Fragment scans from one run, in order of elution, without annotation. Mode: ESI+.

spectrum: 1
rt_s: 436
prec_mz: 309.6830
mz_array: [167.087, 239.136, 248.144, 257.152, 258.156, 266.154, 278.164, 287.174, 298.173, 299.197]
intensity_array: [14, 15, 36, 43, 15, 100, 37, 25, 59, 33]

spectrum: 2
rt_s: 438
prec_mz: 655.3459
mz_array: [98.985, 109.029, 155.010, 173.021, 207.005, 243.026, 281.043, 317.063, 318.067, 563.300]
intensity_array: [8, 5, 8, 12, 20, 7, 18, 100, 7, 8]

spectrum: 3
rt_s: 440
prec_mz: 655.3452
mz_array: [171.007, 173.021, 207.007, 247.242, 281.040, 299.053, 317.062, 318.064, 563.299, 564.303]
intensity_array: [11, 10, 27, 6, 27, 6, 100, 13, 5, 5]

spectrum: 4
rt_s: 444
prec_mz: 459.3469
mz_array: [177.163, 187.149, 201.163, 233.153, 247.169, 423.326, 439.319, 441.338, 457.330, 459.343]
intensity_array: [92, 45, 33, 48, 46, 57, 28, 100, 44, 72]

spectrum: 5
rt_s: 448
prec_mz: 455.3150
mz_array: [145.103, 177.164, 187.147, 201.162, 247.170, 409.315, 423.329, 435.328, 437.303, 455.319]
intensity_array: [40, 45, 39, 37, 37, 45, 36, 36, 45, 100]

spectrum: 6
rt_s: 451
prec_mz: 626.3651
mz_array: [207.005, 225.018, 286.066, 292.301, 330.267, 390.218, 535.324, 623.306, 623.435, 626.368]
intensity_array: [10, 13, 93, 37, 10, 10, 12, 12, 20, 100]

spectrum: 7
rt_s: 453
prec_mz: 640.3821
mz_array: [76.076, 204.088, 300.083, 301.086, 306.312, 313.275, 314.278, 321.241, 339.229, 640.383]
intensity_array: [9, 8, 48, 6, 3, 3, 5, 7, 4, 100]

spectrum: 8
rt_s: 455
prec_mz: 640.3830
mz_array: [76.077, 156.041, 300.085, 301.082, 306.312, 313.269, 321.238, 344.254, 622.374, 640.382]
intensity_array: [6, 4, 48, 5, 9, 5, 4, 6, 3, 100]

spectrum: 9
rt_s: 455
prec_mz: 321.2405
mz_array: [95.089, 107.085, 121.100, 123.113, 192.958, 261.212, 281.246, 301.192, 314.184, 321.240]
intensity_array: [7, 7, 7, 7, 8, 8, 19, 10, 8, 100]

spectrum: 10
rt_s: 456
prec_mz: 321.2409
mz_array: [97.100, 159.115, 189.165, 215.181, 223.167, 233.155, 265.097, 281.248, 319.217, 321.240]
intensity_array: [13, 9, 13, 15, 12, 8, 8, 17, 21, 100]

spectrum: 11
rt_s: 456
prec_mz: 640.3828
mz_array: [204.093, 300.086, 301.080, 313.271, 317.215, 341.210, 344.258, 555.297, 556.283, 640.382]
intensity_array: [11, 43, 10, 31, 19, 16, 27, 11, 10, 100]

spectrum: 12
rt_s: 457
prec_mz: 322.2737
mz_array: [95.085, 107.085, 119.085, 121.101, 173.129, 233.231, 243.022, 279.174, 304.261, 322.271]
intensity_array: [23, 21, 20, 13, 14, 13, 14, 15, 21, 100]

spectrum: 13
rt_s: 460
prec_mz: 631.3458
mz_array: [98.986, 109.028, 155.011, 171.004, 207.004, 243.024, 281.041, 317.063, 318.062, 539.287]
intensity_array: [7, 8, 8, 8, 20, 19, 15, 100, 12, 8]

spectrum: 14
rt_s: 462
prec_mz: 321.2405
mz_array: [211.062, 263.239, 281.249, 285.932, 287.696, 292.190, 300.285, 308.173, 319.225, 321.240]
intensity_array: [4, 9, 14, 3, 4, 7, 3, 5, 17, 100]

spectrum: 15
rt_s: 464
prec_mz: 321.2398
mz_array: [157.114, 275.131, 285.007, 299.685, 303.011, 311.163, 312.074, 317.255, 319.228, 321.238]
intensity_array: [16, 17, 16, 17, 14, 15, 15, 14, 23, 100]

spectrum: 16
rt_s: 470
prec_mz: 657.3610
mz_array: [98.984, 155.010, 171.005, 173.021, 207.005, 243.027, 281.041, 317.063, 318.068, 565.312]
intensity_array: [14, 12, 10, 14, 32, 13, 17, 100, 12, 15]

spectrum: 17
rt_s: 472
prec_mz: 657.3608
mz_array: [98.985, 155.011, 173.021, 207.005, 243.029, 281.041, 317.063, 318.067, 565.314, 566.317]
intensity_array: [5, 5, 8, 13, 7, 15, 100, 9, 16, 5]

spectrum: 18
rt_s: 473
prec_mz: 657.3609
mz_array: [98.984, 155.010, 173.020, 207.004, 243.026, 281.042, 317.063, 318.067, 565.313, 566.318]
intensity_array: [5, 6, 8, 15, 7, 14, 100, 10, 17, 4]

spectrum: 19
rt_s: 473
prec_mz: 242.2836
mz_array: [117.037, 139.065, 151.007, 154.126, 199.225, 204.082, 223.094, 229.139, 240.138, 242.282]
intensity_array: [5, 5, 5, 4, 4, 5, 12, 5, 8, 100]

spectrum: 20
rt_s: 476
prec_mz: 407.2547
mz_array: [95.084, 97.099, 113.001, 169.026, 170.025, 187.035, 221.227, 295.257, 369.269, 387.293]
intensity_array: [6, 7, 44, 100, 7, 26, 9, 8, 6, 9]

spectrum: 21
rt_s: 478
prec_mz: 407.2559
mz_array: [81.068, 95.085, 109.105, 112.999, 123.046, 169.027, 187.036, 373.311, 391.322, 407.258]
intensity_array: [8, 9, 8, 25, 13, 100, 34, 8, 29, 19]

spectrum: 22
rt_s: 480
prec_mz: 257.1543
mz_array: [85.101, 115.078, 131.974, 150.948, 174.997, 211.999, 214.098, 225.085, 226.106, 229.024]
intensity_array: [51, 71, 94, 55, 84, 59, 59, 59, 100, 51]

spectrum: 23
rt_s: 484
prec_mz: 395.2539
mz_array: [85.099, 97.103, 113.000, 162.136, 169.025, 170.030, 207.211, 283.267, 393.307, 395.250]
intensity_array: [8, 10, 17, 5, 100, 6, 9, 8, 10, 17]

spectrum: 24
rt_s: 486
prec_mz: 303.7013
mz_array: [97.993, 161.048, 179.062, 242.165, 260.173, 281.188, 289.690, 292.193, 292.694, 303.704]
intensity_array: [10, 10, 9, 10, 24, 16, 10, 100, 26, 13]

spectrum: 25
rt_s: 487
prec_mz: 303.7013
mz_array: [161.048, 179.060, 251.169, 260.175, 281.188, 289.688, 292.161, 292.195, 292.694, 293.198]
intensity_array: [9, 10, 14, 18, 10, 12, 9, 100, 48, 8]

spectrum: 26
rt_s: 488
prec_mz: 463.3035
mz_array: [151.075, 177.163, 191.108, 201.164, 377.201, 409.352, 427.326, 428.322, 445.369, 463.303]
intensity_array: [6, 2, 1, 1, 1, 1, 1, 1, 1, 100]

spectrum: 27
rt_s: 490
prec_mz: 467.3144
mz_array: [109.102, 121.103, 177.164, 203.178, 409.347, 427.361, 428.366, 464.307, 465.307, 467.313]
intensity_array: [5, 6, 13, 6, 11, 36, 12, 22, 10, 100]

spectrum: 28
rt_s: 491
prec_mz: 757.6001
mz_array: [149.133, 177.165, 247.244, 265.253, 283.264, 284.268, 301.273, 439.321, 440.325, 457.330]
intensity_array: [6, 14, 4, 13, 100, 15, 4, 35, 9, 11]

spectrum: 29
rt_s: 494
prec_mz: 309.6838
mz_array: [231.155, 240.163, 257.155, 266.149, 269.161, 287.691, 292.263, 293.263, 299.200, 299.704]
intensity_array: [18, 33, 15, 27, 12, 21, 58, 15, 100, 27]

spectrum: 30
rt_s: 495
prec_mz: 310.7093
mz_array: [231.157, 240.163, 249.171, 292.263, 293.267, 299.201, 299.703, 300.211, 308.208, 310.709]
intensity_array: [21, 41, 22, 38, 8, 100, 33, 7, 16, 7]

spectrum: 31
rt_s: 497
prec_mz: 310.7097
mz_array: [97.993, 135.117, 231.159, 240.163, 249.168, 296.700, 299.202, 299.703, 300.201, 308.206]
intensity_array: [10, 9, 15, 25, 27, 7, 100, 25, 12, 28]

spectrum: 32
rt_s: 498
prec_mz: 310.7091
mz_array: [231.161, 240.165, 249.167, 292.265, 296.697, 299.202, 299.703, 308.206, 308.706, 310.710]
intensity_array: [13, 44, 22, 11, 10, 100, 38, 15, 11, 11]

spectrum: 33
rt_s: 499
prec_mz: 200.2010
mz_array: [83.085, 84.082, 84.962, 102.092, 153.007, 182.188, 183.189, 200.198]
intensity_array: [7, 9, 7, 7, 7, 9, 7, 100]

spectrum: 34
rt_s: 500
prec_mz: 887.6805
mz_array: [113.001, 169.025, 187.038, 247.243, 433.265, 455.252, 455.333, 456.337, 457.341]
intensity_array: [3, 11, 13, 8, 5, 5, 100, 20, 5]

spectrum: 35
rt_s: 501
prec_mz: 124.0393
mz_array: [78.028, 124.040]
intensity_array: [5, 100]

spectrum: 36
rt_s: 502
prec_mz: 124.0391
mz_array: [113.951, 124.040]
intensity_array: [4, 100]

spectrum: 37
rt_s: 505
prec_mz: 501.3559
mz_array: [84.079, 120.085, 195.105, 321.669, 463.317, 498.346, 499.188, 499.325, 499.375, 501.354]
intensity_array: [3, 3, 2, 3, 3, 3, 3, 20, 7, 100]

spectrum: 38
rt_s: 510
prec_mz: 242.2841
mz_array: [95.087, 147.123, 159.115, 162.822, 172.946, 198.990, 207.120, 221.129, 229.065, 229.151]
intensity_array: [62, 70, 65, 100, 62, 97, 82, 67, 85, 82]

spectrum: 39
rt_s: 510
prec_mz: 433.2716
mz_array: [113.000, 121.100, 135.116, 137.061, 162.023, 169.025, 187.036, 220.061, 247.241, 248.249]
intensity_array: [53, 10, 14, 8, 38, 100, 34, 9, 38, 9]

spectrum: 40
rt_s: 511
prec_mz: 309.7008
mz_array: [97.993, 116.001, 161.132, 239.158, 248.162, 280.181, 295.692, 298.193, 298.692, 307.195]
intensity_array: [15, 12, 17, 67, 31, 13, 16, 100, 24, 36]

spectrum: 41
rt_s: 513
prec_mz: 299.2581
mz_array: [95.086, 97.103, 151.114, 175.151, 239.155, 248.161, 281.248, 282.276, 286.693, 290.198]
intensity_array: [53, 57, 55, 59, 100, 51, 80, 65, 60, 51]

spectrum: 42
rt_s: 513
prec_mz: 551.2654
mz_array: [145.087, 313.273, 421.200, 436.227, 451.248, 508.241, 523.271, 524.272, 536.242, 551.266]
intensity_array: [3, 31, 3, 5, 3, 4, 16, 5, 3, 100]

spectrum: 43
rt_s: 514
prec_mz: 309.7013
mz_array: [97.105, 134.010, 239.155, 248.163, 266.170, 297.192, 298.192, 299.198, 307.199, 307.699]
intensity_array: [20, 19, 47, 24, 18, 23, 100, 28, 24, 25]

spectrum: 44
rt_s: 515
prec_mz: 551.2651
mz_array: [145.084, 313.274, 407.223, 436.229, 451.247, 463.212, 495.281, 523.267, 524.270, 551.265]
intensity_array: [3, 45, 4, 4, 5, 3, 5, 14, 4, 100]

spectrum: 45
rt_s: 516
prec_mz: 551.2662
mz_array: [145.088, 313.224, 313.274, 314.276, 393.207, 449.233, 495.273, 523.272, 524.280, 551.267]
intensity_array: [5, 4, 87, 6, 5, 4, 4, 19, 5, 100]

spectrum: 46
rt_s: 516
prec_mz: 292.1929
mz_array: [81.071, 109.103, 116.001, 159.121, 187.145, 254.172, 260.174, 272.175, 280.694, 292.193]
intensity_array: [14, 17, 17, 22, 18, 23, 17, 20, 14, 100]

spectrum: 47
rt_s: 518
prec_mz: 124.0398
mz_array: [123.057, 123.116, 124.039, 124.087]
intensity_array: [30, 3, 100, 18]

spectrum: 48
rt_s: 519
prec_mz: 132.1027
mz_array: [86.097, 96.124, 97.010, 97.894, 104.052, 132.102]
intensity_array: [38, 3, 11, 12, 7, 100]

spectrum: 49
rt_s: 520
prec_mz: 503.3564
mz_array: [95.087, 249.258, 393.302, 465.332, 471.335, 471.837, 480.340, 491.845, 492.356, 501.363]
intensity_array: [49, 80, 41, 100, 39, 47, 59, 46, 38, 47]

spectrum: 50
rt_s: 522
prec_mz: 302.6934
mz_array: [199.124, 259.158, 280.181, 288.684, 289.187, 291.184, 291.685, 292.187, 293.181, 300.194]
intensity_array: [7, 15, 16, 12, 8, 100, 22, 19, 7, 7]

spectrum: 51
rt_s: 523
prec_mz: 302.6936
mz_array: [161.044, 202.077, 259.167, 280.181, 288.686, 291.185, 291.686, 300.189, 300.686, 302.695]
intensity_array: [5, 4, 7, 5, 6, 100, 27, 9, 5, 5]

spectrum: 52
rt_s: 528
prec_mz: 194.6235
mz_array: [89.059, 96.092, 129.019, 135.046, 157.009, 178.085, 183.116, 185.100, 185.119]
intensity_array: [39, 65, 36, 100, 48, 35, 67, 50, 50]

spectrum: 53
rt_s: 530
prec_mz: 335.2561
mz_array: [83.084, 121.064, 133.101, 219.019, 297.059, 301.224, 310.227, 321.342, 326.250, 335.254]
intensity_array: [7, 5, 4, 4, 5, 5, 8, 4, 5, 100]

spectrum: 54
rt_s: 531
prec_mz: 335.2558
mz_array: [89.062, 95.086, 123.119, 149.065, 151.094, 197.010, 301.215, 312.734, 316.239, 335.255]
intensity_array: [3, 3, 3, 3, 3, 4, 3, 3, 3, 100]

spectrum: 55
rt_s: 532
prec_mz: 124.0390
mz_array: [96.043, 124.039]
intensity_array: [4, 100]

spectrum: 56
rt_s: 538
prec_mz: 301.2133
mz_array: [109.105, 125.135, 149.137, 207.143, 255.285, 272.296, 273.297, 280.206, 282.279, 301.212]
intensity_array: [7, 8, 8, 10, 8, 38, 10, 8, 13, 100]

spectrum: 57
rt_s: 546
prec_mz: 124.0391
mz_array: [123.054, 123.965, 124.014, 124.039, 124.084]
intensity_array: [54, 6, 6, 100, 15]

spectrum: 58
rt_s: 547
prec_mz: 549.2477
mz_array: [131.070, 219.169, 267.063, 270.278, 405.209, 433.201, 493.258, 521.256, 522.248, 549.247]
intensity_array: [29, 6, 13, 6, 6, 6, 6, 15, 6, 100]

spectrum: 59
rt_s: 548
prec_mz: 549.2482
mz_array: [131.071, 219.178, 267.060, 270.273, 433.202, 434.202, 461.199, 522.259, 533.336, 549.248]
intensity_array: [30, 11, 7, 7, 7, 7, 9, 7, 10, 100]

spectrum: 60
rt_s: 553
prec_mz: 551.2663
mz_array: [131.072, 219.177, 270.280, 435.218, 505.274, 523.268, 548.467, 549.246, 549.472, 551.263]
intensity_array: [18, 21, 18, 8, 7, 17, 53, 8, 33, 100]

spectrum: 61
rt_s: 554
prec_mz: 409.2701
mz_array: [109.100, 113.002, 121.104, 169.026, 170.032, 175.148, 191.110, 297.284, 367.753, 409.271]
intensity_array: [12, 38, 25, 100, 11, 17, 19, 14, 11, 35]

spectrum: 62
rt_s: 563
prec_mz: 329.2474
mz_array: [95.085, 131.088, 147.120, 241.009, 277.139, 293.217, 299.181, 311.238, 317.197, 329.250]
intensity_array: [11, 10, 6, 6, 6, 8, 7, 9, 10, 100]

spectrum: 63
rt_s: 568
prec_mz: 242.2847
mz_array: [85.103, 89.062, 117.092, 129.092, 163.146, 167.143, 242.287]
intensity_array: [17, 10, 6, 6, 8, 8, 100]

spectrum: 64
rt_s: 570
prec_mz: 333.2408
mz_array: [149.061, 183.031, 201.059, 219.064, 221.016, 278.041, 314.180, 328.119, 331.213, 333.236]
intensity_array: [3, 4, 6, 3, 3, 3, 3, 4, 4, 100]

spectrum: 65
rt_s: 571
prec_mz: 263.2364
mz_array: [81.068, 83.074, 85.064, 123.116, 133.100, 135.118, 147.117, 164.000, 245.222, 263.235]
intensity_array: [18, 9, 10, 17, 14, 7, 11, 8, 30, 100]

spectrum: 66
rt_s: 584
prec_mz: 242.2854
mz_array: [97.097, 123.119, 182.984, 242.285]
intensity_array: [4, 3, 3, 100]

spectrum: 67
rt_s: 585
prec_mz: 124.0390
mz_array: [123.054, 124.038, 124.085]
intensity_array: [20, 100, 6]

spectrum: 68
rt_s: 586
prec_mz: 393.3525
mz_array: [107.086, 135.120, 161.133, 177.163, 191.181, 201.162, 203.181, 217.193, 311.271, 393.349]
intensity_array: [20, 17, 16, 16, 18, 21, 26, 18, 26, 100]

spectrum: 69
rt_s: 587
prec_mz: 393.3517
mz_array: [133.102, 175.150, 177.161, 211.147, 217.192, 241.193, 243.205, 325.205, 391.293, 393.356]
intensity_array: [14, 14, 12, 16, 20, 13, 19, 18, 15, 100]

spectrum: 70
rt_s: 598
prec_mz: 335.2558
mz_array: [146.060, 149.057, 162.092, 201.126, 233.151, 242.147, 292.689, 303.705, 331.219, 335.255]
intensity_array: [9, 9, 9, 9, 8, 14, 8, 8, 12, 100]

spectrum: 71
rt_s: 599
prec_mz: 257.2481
mz_array: [85.100, 95.089, 97.100, 101.060, 101.095, 117.089, 191.184, 235.830, 246.127, 257.250]
intensity_array: [9, 10, 10, 10, 8, 11, 12, 9, 9, 100]

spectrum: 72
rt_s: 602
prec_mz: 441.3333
mz_array: [119.090, 131.080, 147.118, 149.097, 165.089, 186.139, 427.359, 439.358, 439.513, 441.332]
intensity_array: [8, 6, 7, 8, 30, 7, 27, 13, 8, 100]

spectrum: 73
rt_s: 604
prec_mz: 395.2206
mz_array: [133.103, 174.989, 177.008, 189.013, 191.007, 331.179, 349.187, 367.199, 372.203, 374.201]
intensity_array: [19, 22, 24, 24, 25, 36, 61, 100, 55, 22]

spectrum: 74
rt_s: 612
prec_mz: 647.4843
mz_array: [155.008, 333.240, 337.235, 338.237, 339.216, 340.228, 357.233, 363.288, 645.468, 647.487]
intensity_array: [9, 14, 100, 15, 15, 7, 9, 16, 19, 82]

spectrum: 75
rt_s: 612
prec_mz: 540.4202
mz_array: [142.028, 397.377, 537.276, 538.291, 540.417]
intensity_array: [100, 4, 13, 6, 11]

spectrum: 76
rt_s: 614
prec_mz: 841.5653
mz_array: [223.132, 241.143, 423.273, 424.275, 441.284, 442.291, 623.415, 623.460, 641.420, 841.566]
intensity_array: [4, 6, 10, 3, 20, 4, 5, 3, 7, 100]

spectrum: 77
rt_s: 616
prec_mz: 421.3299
mz_array: [123.044, 149.059, 163.079, 169.026, 361.311, 389.306, 390.301, 403.356, 419.361, 421.335]
intensity_array: [100, 10, 7, 9, 27, 62, 13, 9, 8, 62]

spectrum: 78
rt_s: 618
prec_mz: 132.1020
mz_array: [86.098, 88.044, 96.998, 98.008, 111.007, 112.020, 115.964, 121.019, 132.104]
intensity_array: [100, 12, 8, 7, 12, 12, 9, 12, 90]

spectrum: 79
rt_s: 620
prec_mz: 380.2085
mz_array: [153.022, 189.006, 203.018, 217.039, 287.114, 339.184, 340.224, 357.194, 357.235, 358.199]
intensity_array: [16, 21, 20, 17, 18, 44, 16, 100, 17, 24]

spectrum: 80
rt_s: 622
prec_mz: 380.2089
mz_array: [174.994, 185.015, 189.003, 203.018, 213.043, 227.062, 339.181, 340.192, 341.172, 357.189]
intensity_array: [22, 22, 32, 20, 26, 19, 100, 19, 18, 60]

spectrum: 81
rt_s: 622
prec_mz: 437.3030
mz_array: [85.100, 97.100, 112.998, 169.026, 170.032, 187.032, 339.216, 373.288, 394.348, 437.302]
intensity_array: [7, 5, 20, 100, 7, 6, 6, 4, 5, 16]

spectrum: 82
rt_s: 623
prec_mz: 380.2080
mz_array: [153.022, 189.006, 195.068, 203.023, 339.148, 339.187, 340.180, 341.177, 357.189, 380.208]
intensity_array: [26, 58, 29, 61, 19, 100, 23, 25, 79, 22]

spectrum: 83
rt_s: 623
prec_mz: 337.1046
mz_array: [140.990, 151.113, 159.039, 203.021, 248.981, 298.173, 310.817, 329.897, 335.302, 337.102]
intensity_array: [17, 14, 24, 23, 13, 15, 13, 14, 13, 100]

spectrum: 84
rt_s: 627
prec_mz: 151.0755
mz_array: [126.973, 136.996]
intensity_array: [100, 92]

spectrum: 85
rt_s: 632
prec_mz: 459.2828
mz_array: [123.116, 136.085, 139.108, 165.093, 245.196, 371.231, 419.251, 456.788, 457.308, 459.287]
intensity_array: [14, 11, 11, 31, 12, 15, 11, 11, 17, 100]

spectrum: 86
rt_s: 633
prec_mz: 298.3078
mz_array: [256.263, 257.267, 258.274, 298.309]
intensity_array: [100, 18, 3, 18]

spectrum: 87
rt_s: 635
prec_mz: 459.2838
mz_array: [106.076, 151.065, 161.031, 173.140, 367.293, 374.980, 427.319, 457.275, 457.354, 459.286]
intensity_array: [7, 6, 6, 7, 7, 10, 6, 10, 10, 100]

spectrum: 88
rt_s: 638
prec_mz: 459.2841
mz_array: [126.030, 146.108, 157.084, 298.257, 389.042, 389.105, 457.275, 457.338, 457.729, 459.286]
intensity_array: [5, 6, 5, 8, 6, 5, 14, 11, 5, 100]

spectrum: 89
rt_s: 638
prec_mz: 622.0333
mz_array: [348.257, 349.263, 602.456, 618.468, 619.366, 619.476, 619.532, 620.351, 620.480, 622.029]
intensity_array: [11, 19, 15, 13, 34, 18, 10, 12, 19, 100]

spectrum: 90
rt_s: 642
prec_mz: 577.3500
mz_array: [123.112, 137.130, 173.099, 203.128, 204.089, 281.246, 338.236, 352.256, 569.410, 577.349]
intensity_array: [6, 5, 4, 3, 4, 3, 4, 4, 4, 100]

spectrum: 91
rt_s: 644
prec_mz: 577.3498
mz_array: [121.102, 129.103, 255.220, 334.236, 395.356, 437.365, 488.717, 510.021, 555.265, 577.348]
intensity_array: [9, 6, 6, 6, 8, 6, 6, 6, 7, 100]

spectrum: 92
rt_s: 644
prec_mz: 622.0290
mz_array: [264.267, 348.260, 585.405, 601.469, 618.475, 619.358, 619.488, 620.366, 620.471, 622.027]
intensity_array: [11, 26, 11, 12, 19, 23, 12, 11, 11, 100]

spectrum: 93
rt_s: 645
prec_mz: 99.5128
mz_array: [75.531, 97.011, 99.515]
intensity_array: [20, 100, 55]

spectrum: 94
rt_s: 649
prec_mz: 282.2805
mz_array: [97.102, 167.186, 225.085, 230.906, 247.097, 248.249, 258.179, 259.894, 263.140, 282.280]
intensity_array: [10, 9, 9, 9, 12, 10, 9, 9, 15, 100]

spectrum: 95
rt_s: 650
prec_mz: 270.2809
mz_array: [83.083, 95.085, 137.129, 203.057, 217.040, 223.043, 223.993, 232.954, 236.186, 270.282]
intensity_array: [6, 5, 9, 8, 10, 9, 9, 6, 12, 100]

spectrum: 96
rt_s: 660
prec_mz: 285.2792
mz_array: [85.104, 89.058, 97.102, 111.078, 115.974, 145.131, 147.086, 242.285, 261.896, 285.277]
intensity_array: [10, 8, 8, 6, 6, 7, 8, 6, 8, 100]

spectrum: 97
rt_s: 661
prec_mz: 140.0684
mz_array: [134.971, 140.069]
intensity_array: [10, 100]

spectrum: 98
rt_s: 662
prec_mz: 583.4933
mz_array: [95.086, 165.126, 217.196, 235.206, 253.217, 281.248, 285.193, 285.242, 286.248, 301.156]
intensity_array: [12, 11, 13, 20, 16, 9, 9, 100, 17, 13]

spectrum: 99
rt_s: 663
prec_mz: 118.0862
mz_array: [76.935, 118.087]
intensity_array: [4, 100]

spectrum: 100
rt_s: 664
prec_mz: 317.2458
mz_array: [98.104, 107.965, 228.899, 237.147, 274.158, 298.327]
intensity_array: [72, 66, 55, 97, 100, 93]

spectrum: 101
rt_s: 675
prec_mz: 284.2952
mz_array: [126.970, 130.123, 192.873, 230.887, 243.885, 261.868, 261.895, 269.910, 279.901, 284.293]
intensity_array: [13, 10, 17, 14, 17, 14, 10, 10, 15, 100]

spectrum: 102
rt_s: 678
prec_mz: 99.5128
mz_array: [88.005, 97.012, 98.011]
intensity_array: [100, 54, 75]

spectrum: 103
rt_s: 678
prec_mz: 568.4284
mz_array: [145.104, 173.129, 175.150, 201.166, 223.149, 282.284, 338.260, 476.378, 477.368, 568.428]
intensity_array: [10, 11, 16, 15, 10, 10, 15, 12, 14, 100]

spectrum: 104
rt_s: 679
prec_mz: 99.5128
mz_array: [88.002, 96.015, 97.008, 97.944, 98.012]
intensity_array: [33, 41, 100, 25, 52]

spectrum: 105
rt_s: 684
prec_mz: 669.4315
mz_array: [87.046, 117.091, 200.120, 203.127, 355.265, 646.411, 647.432, 666.959, 667.454, 669.432]
intensity_array: [9, 3, 4, 4, 4, 4, 4, 23, 20, 100]

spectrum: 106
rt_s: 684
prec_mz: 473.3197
mz_array: [211.092, 249.069, 305.126, 306.136, 361.194, 362.200, 417.258, 418.262, 471.335, 473.318]
intensity_array: [8, 43, 44, 12, 76, 30, 38, 14, 19, 100]

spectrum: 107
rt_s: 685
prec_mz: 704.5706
mz_array: [184.071, 252.270, 254.248, 270.277, 506.496, 524.503, 525.509, 526.507, 542.514, 543.519]
intensity_array: [49, 8, 7, 9, 18, 38, 22, 7, 100, 41]

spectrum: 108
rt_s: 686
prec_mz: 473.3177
mz_array: [173.034, 249.068, 305.129, 361.195, 362.193, 363.190, 417.257, 418.262, 471.328, 473.318]
intensity_array: [8, 51, 42, 72, 20, 8, 49, 13, 12, 100]

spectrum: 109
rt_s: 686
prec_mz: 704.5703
mz_array: [184.074, 252.270, 270.281, 271.283, 284.290, 506.493, 524.503, 525.509, 542.515, 543.519]
intensity_array: [56, 9, 17, 7, 7, 17, 50, 18, 100, 32]

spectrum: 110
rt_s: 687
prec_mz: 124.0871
mz_array: [120.969, 124.087]
intensity_array: [7, 100]

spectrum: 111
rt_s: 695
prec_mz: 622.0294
mz_array: [157.124, 285.953, 317.071, 393.974, 601.471, 619.363, 619.475, 620.377, 620.463, 622.031]
intensity_array: [11, 11, 13, 10, 12, 45, 18, 14, 10, 100]

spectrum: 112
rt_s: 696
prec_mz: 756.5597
mz_array: [184.073, 227.113, 401.285, 502.349, 577.526, 614.492, 733.881, 753.480, 753.587, 756.564]
intensity_array: [3, 2, 2, 2, 2, 2, 2, 2, 2, 100]

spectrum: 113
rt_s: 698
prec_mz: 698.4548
mz_array: [87.046, 88.049, 275.025, 287.180, 576.712, 675.438, 675.939, 695.978, 696.480, 698.451]
intensity_array: [6, 3, 2, 5, 2, 4, 3, 32, 24, 100]

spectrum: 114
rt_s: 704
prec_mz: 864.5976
mz_array: [243.043, 286.064, 292.300, 293.303, 310.311, 534.322, 535.322, 846.594, 860.571, 864.601]
intensity_array: [8, 31, 80, 20, 16, 74, 16, 8, 7, 100]

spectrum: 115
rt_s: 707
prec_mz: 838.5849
mz_array: [233.814, 266.282, 267.286, 284.289, 286.066, 364.259, 430.133, 508.301, 509.313, 838.583]
intensity_array: [10, 96, 12, 16, 44, 12, 10, 90, 19, 100]

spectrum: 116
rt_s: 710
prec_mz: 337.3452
mz_array: [82.073, 88.049, 95.087, 99.116, 109.104, 115.967, 267.267, 299.111, 304.198, 337.343]
intensity_array: [6, 7, 10, 14, 8, 6, 7, 6, 8, 100]

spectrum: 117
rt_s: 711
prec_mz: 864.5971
mz_array: [264.268, 286.069, 292.302, 293.305, 310.313, 534.318, 535.322, 536.326, 695.526, 864.594]
intensity_array: [32, 33, 74, 13, 12, 87, 26, 13, 16, 100]

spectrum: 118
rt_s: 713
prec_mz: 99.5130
mz_array: [89.506, 91.009, 94.943, 97.009, 99.515]
intensity_array: [31, 38, 30, 100, 30]

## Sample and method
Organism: Mus musculus
Mass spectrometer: maXis
Preparation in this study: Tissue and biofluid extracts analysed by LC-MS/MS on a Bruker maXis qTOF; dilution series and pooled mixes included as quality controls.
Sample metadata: treatment: poly I:C, no Streptococcus; material: cecum
Title: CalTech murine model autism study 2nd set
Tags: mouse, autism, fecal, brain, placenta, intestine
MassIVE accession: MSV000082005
